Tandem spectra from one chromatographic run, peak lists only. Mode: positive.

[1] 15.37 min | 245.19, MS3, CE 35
m/z               RelativeIntensity
129.9905          0.13
131.0110          0.07
147.0627          0.45
147.9443          0.66
210.1481          0.03
227.2315          0.14
228.0847          1.00

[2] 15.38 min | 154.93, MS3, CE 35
m/z               RelativeIntensity
69.9653           0.08
125.9054          0.11
127.0105          1.00

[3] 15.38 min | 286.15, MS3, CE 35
m/z               RelativeIntensity
112.0979          0.08
129.9292          0.05
167.2886          0.04
169.0056          0.22
185.0624          0.12
192.3075          0.04
196.9049          0.06
201.1070          0.37
210.8893          0.11
215.0919          0.31
229.0374          0.10
240.1201          0.26
240.7416          0.04
242.2393          0.17
257.6192          0.25
258.2419          0.69
268.1791          1.00
269.1731          0.56

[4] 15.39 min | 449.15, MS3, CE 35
m/z               RelativeIntensity
302.0882          0.10
320.0986          0.06
330.1408          0.16
385.3826          0.15
403.1931          0.27
413.1969          0.04
421.2409          0.04
431.2238          1.00
432.1917          0.04

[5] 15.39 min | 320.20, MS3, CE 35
m/z               RelativeIntensity
119.9060          0.48
130.1176          0.04
147.9277          0.13
263.0644          0.08
265.9513          0.06
284.1025          0.26
292.1570          0.03
302.1733          1.00

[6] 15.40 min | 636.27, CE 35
m/z               RelativeIntensity
244.1982          0.16
245.0903          0.09
270.9494          0.03
289.0799          0.03
307.0887          0.04
324.9685          1.00
341.2419          0.03
342.7610          0.12
358.2291          0.06
359.2237          0.08
392.3875          0.03
486.8016          0.51
489.1419          0.03
504.8245          0.08
517.1973          0.04
533.2327          0.03
617.2620          0.07
618.3679          0.24
619.4920          0.04

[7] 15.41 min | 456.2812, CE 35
m/z               RelativeIntensity
244.0885          1.00
245.2069          0.15

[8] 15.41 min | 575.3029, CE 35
m/z               RelativeIntensity
216.9979          0.09
227.0829          0.03
234.1446          0.07
313.1876          0.06
330.0587          0.04
331.2187          0.21
332.1962          0.04
342.1736          0.08
349.1846          0.41
350.2186          0.04
425.3121          0.05
443.2407          0.86
444.2458          0.16
539.3214          0.04
540.4091          0.04
557.3114          1.00
558.3051          0.52
559.3541          0.07

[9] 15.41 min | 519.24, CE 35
m/z               RelativeIntensity
246.0962          0.03
370.0733          0.24
371.1074          0.12
372.2457          0.04
387.7322          0.05
388.3386          0.11
409.7391          0.09
438.3903          0.03
455.2386          0.09
456.2908          0.37
466.0225          0.06
474.2487          0.05
483.2983          0.52
484.1720          0.57
501.1826          1.00
502.3598          0.30
510.0240          0.05

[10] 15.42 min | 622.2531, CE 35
m/z               RelativeIntensity
270.8467          0.05
300.1303          0.04
306.9259          0.05
324.9701          1.00
342.9749          0.10
359.1718          0.06
378.3502          0.13
428.2647          0.09
450.4062          0.04
486.0991          0.05
486.8683          0.42
505.0008          0.07
519.2303          0.04
528.3251          0.16
529.1259          0.06
548.2581          0.08
567.4289          0.05
585.4749          0.04
603.4296          0.20
604.3621          0.20
605.3106          0.11
612.6790          0.05

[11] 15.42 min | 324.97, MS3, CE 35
m/z               RelativeIntensity
144.8260          0.26
162.9068          1.00
288.9402          0.18
308.2289          0.26
322.7464          0.24

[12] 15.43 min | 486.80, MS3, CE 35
m/z               RelativeIntensity
271.1529          1.00
381.6430          0.56

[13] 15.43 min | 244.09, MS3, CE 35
m/z               RelativeIntensity
130.0181          0.11
146.9269          1.00
226.0906          0.11
227.0586          0.85

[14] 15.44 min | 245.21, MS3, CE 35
m/z               RelativeIntensity
129.9715          0.03
130.9693          0.06
147.0291          0.51
148.0274          0.72
228.0475          1.00

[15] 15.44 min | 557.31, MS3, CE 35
m/z               RelativeIntensity
226.9464          0.05
285.0889          0.06
313.0464          0.04
314.1884          0.05
331.1321          1.00
425.2349          0.04
444.1750          0.15
539.2316          0.19
540.3898          0.12

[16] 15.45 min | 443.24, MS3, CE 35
m/z               RelativeIntensity
129.9596          0.03
199.1109          0.13
217.1021          1.00
227.0862          0.26
312.1492          0.06
330.1356          0.28
340.3259          0.04
342.2057          0.41
399.2581          0.05
415.2281          0.09
425.2836          0.31

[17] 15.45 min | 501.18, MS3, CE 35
m/z               RelativeIntensity
246.2284          0.04
352.2997          0.03
354.2531          0.03
370.0602          0.14
388.3294          0.05
401.1663          0.04
410.0261          0.10
438.2659          0.12
456.0205          0.54
465.1739          0.04
466.1577          0.06
483.2930          1.00
484.2556          0.73
488.8307          0.04

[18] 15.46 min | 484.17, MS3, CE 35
m/z               RelativeIntensity
316.2575          0.03
351.3468          0.04
355.0649          0.03
370.2692          0.10
371.1521          0.28
437.6922          0.05
438.3625          0.16
456.1294          1.00
456.8035          0.03
466.1742          0.24

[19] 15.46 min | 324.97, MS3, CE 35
m/z               RelativeIntensity
84.9175           0.06
126.5602          0.09
144.9781          0.32
163.0462          1.00
225.8317          0.22

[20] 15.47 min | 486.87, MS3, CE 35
m/z               RelativeIntensity
160.5531          0.36
162.9910          0.20
269.0854          0.30
273.3082          0.45
324.8865          0.60
395.1685          0.55
451.4598          1.00
468.2124          0.57

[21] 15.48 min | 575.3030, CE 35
m/z               RelativeIntensity
217.0010          0.09
226.9418          0.05
234.1183          0.07
313.1122          0.04
330.0519          0.04
331.1931          0.24
342.2691          0.11
349.2339          0.32
415.1627          0.05
425.1759          0.10
443.2549          0.89
462.3730          0.04
539.2992          0.05
540.3868          0.04
557.3148          1.00
558.2255          0.22

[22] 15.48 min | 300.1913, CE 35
m/z               RelativeIntensity
183.0267          0.11
187.0374          1.00
210.9913          0.71
282.1789          0.04

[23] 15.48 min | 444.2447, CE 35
m/z               RelativeIntensity
203.1581          0.54
214.1412          0.06
242.0664          0.33
245.1531          0.04
409.4112          0.06
426.2879          1.00
427.3243          0.51
435.4611          0.05

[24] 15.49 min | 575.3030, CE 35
m/z               RelativeIntensity
217.1202          0.08
227.0873          0.03
234.1161          0.05
313.3210          0.04
330.1014          0.04
331.1392          0.23
332.2040          0.04
342.1656          0.08
349.1879          0.39
415.1202          0.04
425.2225          0.09
443.2662          0.88
444.2197          0.20
539.4587          0.03
540.3901          0.04
557.3182          1.00
558.2723          0.45
559.3203          0.06

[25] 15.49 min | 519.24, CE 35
m/z               RelativeIntensity
246.2298          0.04
370.0531          0.20
371.2047          0.08
388.2658          0.07
409.9703          0.17
455.2635          0.08
456.2591          0.30
466.1000          0.05
483.2231          0.33
484.1635          0.50
501.1974          1.00
502.1434          0.35
510.0787          0.06

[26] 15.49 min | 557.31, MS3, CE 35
m/z               RelativeIntensity
227.0595          0.07
244.0398          0.07
285.1604          0.06
313.1785          0.03
331.2050          1.00
443.1492          0.03
444.1572          0.08
522.3105          0.03
539.0679          0.08
540.3697          0.19

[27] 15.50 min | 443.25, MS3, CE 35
m/z               RelativeIntensity
199.0508          0.12
217.0936          1.00
227.0087          0.18
312.1273          0.04
330.1838          0.16
342.2628          0.28
415.1335          0.05
425.3436          0.24

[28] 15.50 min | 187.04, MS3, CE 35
m/z               RelativeIntensity
69.9292           1.00
140.9523          0.05
169.0310          0.05

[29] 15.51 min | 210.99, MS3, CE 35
m/z               RelativeIntensity
125.8617          0.04
183.0399          1.00

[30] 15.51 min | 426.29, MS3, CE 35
m/z               RelativeIntensity
196.1885          0.23
224.0408          1.00
408.3563          0.06
409.2664          0.06

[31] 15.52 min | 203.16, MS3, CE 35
m/z               RelativeIntensity
69.9483           1.00
105.8499          0.05
115.9846          0.26
184.9804          0.41

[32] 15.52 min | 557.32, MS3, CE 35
m/z               RelativeIntensity
227.0063          0.03
285.0676          0.07
313.1281          0.03
331.1061          1.00
443.1619          0.05
444.3132          0.06
539.3400          0.09
540.3556          0.21

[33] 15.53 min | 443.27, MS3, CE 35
m/z               RelativeIntensity
130.0517          0.04
199.0344          0.09
217.1329          1.00
227.0910          0.17
267.0302          0.03
330.1700          0.25
342.2702          0.29
415.3276          0.06
425.3394          0.23

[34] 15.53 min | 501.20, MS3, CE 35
m/z               RelativeIntensity
246.2779          0.05
288.2956          0.03
342.1807          0.03
351.9476          0.04
370.0613          0.26
371.1188          0.05
400.8499          0.06
409.9181          0.26
437.7515          0.05
455.4281          0.05
456.1942          0.35
464.6190          0.04
466.1734          0.09
483.3740          1.00
484.1891          0.63

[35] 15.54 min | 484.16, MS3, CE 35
m/z               RelativeIntensity
353.1244          0.07
370.2199          0.14
371.2404          0.20
437.7859          0.04
438.4072          0.17
455.2019          0.09
456.2784          1.00
466.2429          0.11

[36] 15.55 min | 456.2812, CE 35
m/z               RelativeIntensity
227.1818          0.03
244.1358          1.00

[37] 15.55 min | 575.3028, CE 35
m/z               RelativeIntensity
217.1454          0.09
226.9992          0.04
234.1153          0.08
313.1725          0.06
330.0231          0.04
331.2608          0.26
342.1808          0.09
349.1151          0.33
415.1835          0.05
425.1658          0.07
443.2394          0.78
462.2789          0.03
539.3505          0.09
540.4001          0.05
557.2926          1.00
558.2401          0.21

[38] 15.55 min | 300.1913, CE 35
m/z               RelativeIntensity
183.0960          0.14
187.1038          1.00
211.0266          0.72

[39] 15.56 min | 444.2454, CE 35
m/z               RelativeIntensity
203.1546          0.60
214.1628          0.09
224.0478          0.04
242.1321          0.39
244.3059          0.04
245.1961          0.04
409.2451          0.03
426.2531          1.00
427.2686          0.56
435.3563          0.04

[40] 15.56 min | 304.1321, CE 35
m/z               RelativeIntensity
103.8960          0.05
126.9537          0.22
149.9626          0.12
154.9071          1.00
175.0775          0.07
215.0795          0.18
247.1046          0.08
258.0679          0.07
259.0539          0.04
268.1591          0.07
286.0735          0.33
287.1516          0.18

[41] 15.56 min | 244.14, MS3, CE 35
m/z               RelativeIntensity
130.0585          0.11
146.9599          1.00
226.1796          0.08
227.0737          0.84

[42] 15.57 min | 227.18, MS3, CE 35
m/z               RelativeIntensity
69.9538           1.00
116.1680          0.12
198.8881          0.33

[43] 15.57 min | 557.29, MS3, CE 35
m/z               RelativeIntensity
244.0182          0.04
331.2038          1.00
444.2813          0.06
539.3970          0.14
540.3525          0.21

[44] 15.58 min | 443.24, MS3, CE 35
m/z               RelativeIntensity
199.0619          0.09
217.0580          1.00
227.1095          0.23
330.1173          0.20
342.2702          0.38
399.3755          0.09
415.1742          0.05
425.2502          0.19

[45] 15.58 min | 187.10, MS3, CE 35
m/z               RelativeIntensity
69.9259           1.00
141.0436          0.06
168.9948          0.03

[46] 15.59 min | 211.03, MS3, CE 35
m/z               RelativeIntensity
167.2758          0.04
182.9996          1.00

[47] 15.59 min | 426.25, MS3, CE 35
m/z               RelativeIntensity
196.0751          0.39
203.1920          0.06
223.9798          1.00
313.0513          0.03
408.6460          0.04

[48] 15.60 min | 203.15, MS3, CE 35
m/z               RelativeIntensity
69.8887           1.00
116.0045          0.14
185.0535          0.93

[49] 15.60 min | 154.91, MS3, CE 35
m/z               RelativeIntensity
126.9995          1.00

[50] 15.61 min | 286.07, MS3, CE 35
m/z               RelativeIntensity
124.0128          0.11
129.8937          0.05
149.9651          0.03
169.3136          0.09
173.0787          0.04
183.1153          0.07
185.2159          0.37
196.0906          0.10
200.9941          0.60
210.0112          0.11
215.2645          0.31
226.4045          0.10
240.2524          0.21
243.0247          0.04
252.3348          0.22
258.0674          0.25
268.0660          1.00
269.0905          0.34

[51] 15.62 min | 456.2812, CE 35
m/z               RelativeIntensity
244.1400          1.00

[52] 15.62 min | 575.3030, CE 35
m/z               RelativeIntensity
217.0761          0.06
227.1423          0.06
234.1217          0.05
313.1133          0.05
330.0663          0.03
331.1915          0.21
342.1861          0.10
349.2126          0.34
415.3030          0.03
425.1703          0.08
443.2624          0.68
462.2694          0.04
539.4072          0.05
540.3575          0.04
557.3201          1.00
558.3231          0.19

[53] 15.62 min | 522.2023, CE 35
m/z               RelativeIntensity
315.8336          0.04
324.8876          0.41
342.4131          0.04
343.0248          0.11
373.0785          0.10
468.7680          0.03
485.4582          0.07
486.2745          0.20
486.9937          0.86
503.4607          0.23
504.7470          1.00
512.3996          0.05
513.8391          0.04

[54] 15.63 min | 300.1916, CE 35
m/z               RelativeIntensity
183.0864          0.10
187.0456          1.00
210.9851          0.73

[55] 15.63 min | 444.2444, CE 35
m/z               RelativeIntensity
197.1444          0.04
203.1522          0.51
214.0949          0.11
224.0727          0.06
225.0929          0.03
242.1454          0.38
244.1697          0.03
245.1490          0.03
426.2575          1.00
427.2528          0.54
435.1624          0.10

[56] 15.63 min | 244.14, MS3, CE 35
m/z               RelativeIntensity
130.0233          0.11
147.0320          1.00
226.1676          0.10
227.1420          0.90

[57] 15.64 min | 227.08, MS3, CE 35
m/z               RelativeIntensity
69.9885           1.00
199.1757          0.86

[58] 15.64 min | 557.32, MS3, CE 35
m/z               RelativeIntensity
227.1335          0.06
285.1522          0.08
313.0778          0.07
331.1273          1.00
444.2927          0.08
539.2866          0.11
540.3638          0.16

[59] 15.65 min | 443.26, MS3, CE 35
m/z               RelativeIntensity
130.0327          0.05
198.9774          0.13
217.0746          1.00
227.1044          0.20
312.0284          0.04
330.2123          0.28
340.0685          0.03
342.2449          0.35
399.2639          0.03
415.2484          0.07
425.3040          0.41

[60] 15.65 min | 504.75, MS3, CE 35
m/z               RelativeIntensity
182.2285          0.23
204.9607          0.23
210.0883          0.31
244.2567          0.44
251.2064          0.39
279.1617          0.32
298.0920          1.00
318.4894          0.36
323.3879          0.68
330.2417          0.40
344.2635          0.63
345.4833          0.33
355.4221          0.26
360.4135          0.27
361.3100          0.45
370.8770          0.31
378.4412          0.27
399.2303          0.28
438.2637          0.65
458.3007          0.42
486.0611          0.68
487.3198          0.91

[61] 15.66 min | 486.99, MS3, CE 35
m/z               RelativeIntensity
162.9546          0.25
252.8344          0.11
257.0372          0.16
260.2368          0.23
285.9332          0.19
325.2169          0.24
371.1985          0.48
381.1791          0.13
421.1095          0.41
428.3081          0.12
428.9296          0.27
458.2925          1.00

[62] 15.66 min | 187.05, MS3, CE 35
m/z               RelativeIntensity
69.9378           1.00
169.1066          0.04

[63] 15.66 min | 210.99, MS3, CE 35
m/z               RelativeIntensity
125.9005          0.05
183.0874          1.00

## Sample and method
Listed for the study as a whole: food metagenome, blank sample
MS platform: LTQ-FT (Thermo Fisher Scientific)
Sample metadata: food: Natto; organism: food metagenome
Title: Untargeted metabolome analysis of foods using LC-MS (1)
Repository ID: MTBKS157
